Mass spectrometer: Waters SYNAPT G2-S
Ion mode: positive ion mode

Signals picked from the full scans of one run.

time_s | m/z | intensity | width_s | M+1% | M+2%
414 | 578.2858 | 1.9e3 | 21 | - | -
414 | 592.2985 | 1.9e3 | 35 | - | -
414 | 725.3403 | 1.9e3 | 25 | - | -
414 | 574.2902 | 1.9e3 | 25 | - | -
414 | 847.4074 | 1.7e3 | 46 | - | -
418 | 773.3891 | 7.2e3 | 21 | - | -
418 | 630.5215 | 7.2e3 | 17 | - | -
418 | 662.9087 | 6.5e3 | 21 | - | -
418 | 616.3182 | 6.2e3 | 21 | - | -
418 | 759.7601 | 5.8e3 | 35 | - | -
418 | 587.3046 | 5.0e3 | 17 | - | -
418 | 788.1517 | 4.8e3 | 17 | - | -
418 | 580.2974 | 4.5e3 | 21 | - | -
418 | 736.3510 | 3.4e3 | 116 | - | -
418 | 621.3092 | 3.0e3 | 51 | - | -
418 | 785.3679 | 2.0e3 | 25 | - | -
418 | 730.3472 | 1.7e3 | 39 | - | -
418 | 490.2593 | 1.6e3 | 60 | - | -
418 | 603.2988 | 1.5e3 | 16 | - | -
421 | 533.2752 | 1.1e4 | 30 | - | -
421 | 631.1231 | 8.3e3 | 17 | - | -
421 | 525.7712 | 7.1e3 | 12 | 81 | -
421 | 780.3873 | 7.0e3 | 17 | - | -
421 | 631.3254 | 5.0e3 | 17 | - | -
421 | 681.4928 | 4.9e3 | 17 | - | -
421 | 556.2736 | 4.1e3 | 34 | - | -
421 | 627.3194 | 2.8e3 | 30 | - | -
421 | 787.3703 | 2.5e3 | 47 | - | -
421 | 597.3028 | 2.5e3 | 35 | - | -
421 | 604.3014 | 2.2e3 | 42 | - | -
421 | 678.3257 | 2.1e3 | 26 | - | -
421 | 680.3280 | 1.9e3 | 81 | - | -
421 | 718.3456 | 1.8e3 | 34 | - | -
421 | 628.3133 | 1.7e3 | 26 | - | -
421 | 664.3032 | 1.7e3 | 39 | - | -
421 | 413.2645 | 1.6e3 | 106 | - | -
421 | 762.3510 | 1.4e3 | 47 | - | -
421 | 788.8693 | 1.3e3 | 25 | - | -
427 | 818.3890 | 4.6e3 | 47 | - | -
427 | 623.3185 | 4.0e3 | 35 | - | -
427 | 749.3690 | 3.1e3 | 21 | - | -
427 | 577.3032 | 2.8e3 | 56 | - | -
427 | 620.3262 | 2.5e3 | 42 | - | -
427 | 745.3689 | 2.4e3 | 30 | - | -
427 | 599.2793 | 2.2e3 | 86 | - | -
427 | 717.3519 | 2.1e3 | 81 | - | -
427 | 621.2869 | 2.1e3 | 30 | - | -
427 | 583.2847 | 1.9e3 | 51 | - | -
427 | 548.2724 | 1.8e3 | 68 | - | -
427 | 549.2779 | 1.8e3 | 30 | - | -
427 | 564.2979 | 1.6e3 | 30 | - | -
427 | 657.3050 | 1.5e3 | 63 | - | -
430 | 791.3696 | 6.8e3 | 35 | - | -
430 | 579.2874 | 3.4e3 | 42 | - | -
430 | 663.3447 | 3.4e3 | 37 | - | -
430 | 665.3332 | 2.9e3 | 17 | - | -
430 | 524.2801 | 2.7e3 | 30 | - | -
430 | 635.3237 | 2.3e3 | 30 | - | -
430 | 685.3272 | 2.3e3 | 30 | - | -
430 | 545.2714 | 2.2e3 | 39 | - | -
430 | 711.3393 | 2.2e3 | 34 | - | -
430 | 802.3556 | 1.8e3 | 25 | - | -
435 | 596.3047 | 3.8e3 | 21 | - | -
435 | 712.3669 | 3.5e3 | 37 | - | -
435 | 532.7727 | 3.1e3 | 30 | - | -
435 | 724.3616 | 3.0e3 | 21 | - | -
435 | 635.3067 | 2.6e3 | 26 | - | -
435 | 346.2209 | 2.4e3 | 21 | - | -
435 | 769.3427 | 2.4e3 | 46 | - | -
435 | 763.3660 | 2.2e3 | 60 | - | -
435 | 612.2883 | 1.9e3 | 17 | - | -
439 | 606.3087 | 1.1e4 | 26 | - | -
439 | 517.2641 | 9.2e3 | 21 | 79 | -
439 | 517.5109 | 8.2e3 | 21 | - | -
439 | 791.3804 | 7.3e3 | 34 | - | -
439 | 690.3417 | 3.8e3 | 39 | - | -
439 | 718.3664 | 3.7e3 | 30 | - | -
439 | 595.2953 | 3.7e3 | 25 | - | -
439 | 793.7740 | 3.6e3 | 46 | - | -
439 | 576.2905 | 2.6e3 | 56 | - | -
439 | 794.3717 | 2.5e3 | 47 | - | -
439 | 773.3706 | 2.2e3 | 39 | - | -
439 | 594.2880 | 1.9e3 | 68 | - | -
444 | 793.1770 | 1.1e4 | 17 | - | -
444 | 793.3781 | 1.0e4 | 34 | - | -
444 | 792.9787 | 6.8e3 | 21 | - | -
444 | 791.1754 | 6.0e3 | 21 | - | -
444 | 755.3590 | 4.6e3 | 51 | - | -
444 | 555.2889 | 3.9e3 | 35 | - | -
444 | 791.7733 | 3.8e3 | 39 | - | -
444 | 600.3054 | 3.1e3 | 44 | - | -
444 | 671.3249 | 2.6e3 | 34 | - | -
444 | 553.2915 | 2.5e3 | 30 | - | -
448 | 509.2651 | 1.1e4 | 25 | 91 | -
448 | 629.8206 | 9.6e3 | 26 | 104 | -
448 | 632.3168 | 5.1e3 | 39 | - | -
448 | 755.5629 | 4.2e3 | 16 | - | -
448 | 651.8031 | 3.9e3 | 21 | - | -
448 | 634.8150 | 2.6e3 | 30 | - | -
448 | 133.0611 | 2.5e3 | 93 | - | -
448 | 660.3261 | 2.4e3 | 51 | - | -
451 | 598.8053 | 1.1e4 | 35 | - | -
451 | 819.4112 | 9.9e3 | 39 | - | -
451 | 692.9331 | 8.2e3 | 30 | - | -
451 | 614.8125 | 7.2e3 | 21 | - | -
451 | 707.3608 | 6.4e3 | 18 | - | -
451 | 693.0793 | 5.8e3 | 34 | - | -
451 | 606.8194 | 4.1e3 | 39 | - | -
451 | 725.3583 | 3.9e3 | 65 | - | -
451 | 615.3067 | 2.8e3 | 42 | - | -
451 | 698.3410 | 2.7e3 | 30 | - | -
451 | 645.3063 | 2.5e3 | 34 | - | -
451 | 723.3477 | 2.5e3 | 30 | - | -
451 | 644.3292 | 2.4e3 | 44 | - | -
456 | 695.2075 | 1.1e4 | 14 | - | -
456 | 551.2825 | 1.1e4 | 21 | 51 | -
456 | 619.3144 | 1.0e4 | 37 | - | -
456 | 551.4525 | 8.7e3 | 23 | - | -
456 | 547.1219 | 8.5e3 | 23 | - | -
456 | 619.1933 | 7.5e3 | 26 | - | -
456 | 621.0641 | 7.5e3 | 26 | - | -
456 | 722.8608 | 7.3e3 | 37 | - | -
456 | 707.6460 | 6.8e3 | 26 | - | -
456 | 592.3072 | 6.3e3 | 30 | - | -
456 | 707.5006 | 6.2e3 | 34 | - | -
456 | 707.7865 | 5.9e3 | 26 | - | -
456 | 639.3119 | 5.5e3 | 55 | - | -
456 | 707.9344 | 4.8e3 | 21 | - | -
456 | 779.3762 | 4.6e3 | 42 | - | -
456 | 612.3181 | 4.5e3 | 39 | - | -
456 | 642.9061 | 4.3e3 | 23 | - | -
456 | 707.2127 | 4.1e3 | 25 | - | -
456 | 603.3106 | 3.6e3 | 26 | - | -
456 | 715.3404 | 3.5e3 | 37 | - | -
456 | 784.3448 | 3.4e3 | 60 | - | -
456 | 626.3131 | 3.3e3 | 47 | - | -
456 | 746.3770 | 3.3e3 | 69 | - | -
456 | 655.3039 | 2.7e3 | 25 | - | -
456 | 717.3451 | 2.6e3 | 39 | - | -
456 | 799.3861 | 2.3e3 | 26 | - | -
456 | 772.3548 | 2.3e3 | 90 | - | -
460 | 641.3104 | 9.1e3 | 37 | - | -
460 | 689.3483 | 8.3e3 | 60 | - | -
460 | 694.3425 | 4.9e3 | 30 | - | -
460 | 762.3796 | 3.3e3 | 35 | - | -
460 | 777.3808 | 3.2e3 | 47 | - | -
460 | 571.2886 | 3.1e3 | 47 | - | -
460 | 767.3650 | 2.2e3 | 56 | - | -
465 | 757.3798 | 5.5e3 | 47 | - | -
465 | 598.3026 | 5.1e3 | 56 | 56 | -
465 | 709.3510 | 4.5e3 | 55 | - | -
465 | 646.3292 | 4.4e3 | 30 | - | -
465 | 681.6350 | 4.1e3 | 35 | - | -
465 | 686.3405 | 3.2e3 | 74 | - | -
465 | 704.3616 | 3.1e3 | 85 | - | -
465 | 820.3851 | 2.9e3 | 107 | - | -
465 | 701.3524 | 2.9e3 | 30 | - | -
465 | 741.3586 | 2.6e3 | 51 | - | -
465 | 825.0815 | 2.6e3 | 21 | - | -
465 | 633.3163 | 2.2e3 | 56 | - | -
469 | 646.6227 | 1.1e4 | 21 | - | -
469 | 661.6291 | 1.0e4 | 23 | - | -
469 | 733.0796 | 9.9e3 | 14 | - | -
469 | 733.3652 | 9.8e3 | 30 | - | -
469 | 578.9225 | 9.3e3 | 14 | - | -
469 | 642.7609 | 9.1e3 | 23 | - | -
469 | 593.0537 | 8.9e3 | 21 | - | -
469 | 679.1516 | 8.8e3 | 18 | - | -
469 | 668.3356 | 8.6e3 | 26 | - | -
469 | 782.3960 | 8.3e3 | 30 | - | -
469 | 819.2469 | 7.9e3 | 35 | - | -
469 | 702.6385 | 7.8e3 | 23 | - | -
469 | 681.2110 | 7.7e3 | 16 | - | -
469 | 723.3654 | 6.2e3 | 21 | - | -
469 | 551.1195 | 6.1e3 | 23 | - | -
469 | 794.4046 | 5.8e3 | 21 | - | -
469 | 790.3969 | 5.1e3 | 25 | - | -
469 | 562.2880 | 4.7e3 | 30 | - | -
469 | 658.3418 | 4.5e3 | 35 | - | -
469 | 574.2956 | 4.2e3 | 30 | - | -
469 | 621.3039 | 4.0e3 | 39 | - | -
469 | 596.3081 | 3.8e3 | 30 | - | -
469 | 618.9341 | 3.7e3 | 18 | - | -
469 | 681.4932 | 3.5e3 | 30 | - | -
469 | 826.3904 | 3.2e3 | 56 | - | -
469 | 783.8474 | 3.1e3 | 77 | - | -
469 | 611.3063 | 3.0e3 | 48 | - | -
469 | 608.3087 | 2.8e3 | 39 | - | -
469 | 666.6229 | 2.8e3 | 44 | - | -
474 | 847.8940 | 7.9e3 | 16 | 106 | -
474 | 610.3059 | 4.1e3 | 48 | - | -
474 | 711.3641 | 3.7e3 | 39 | - | -
474 | 699.3471 | 3.5e3 | 141 | - | -
474 | 667.3173 | 3.2e3 | 47 | - | -
474 | 722.3576 | 2.8e3 | 21 | - | -
474 | 682.7753 | 2.6e3 | 39 | - | -
474 | 636.3134 | 2.6e3 | 44 | - | -
474 | 809.4058 | 2.6e3 | 25 | - | -
474 | 708.3477 | 2.5e3 | 51 | - | -
478 | 565.7944 | 1.1e4 | 21 | - | -
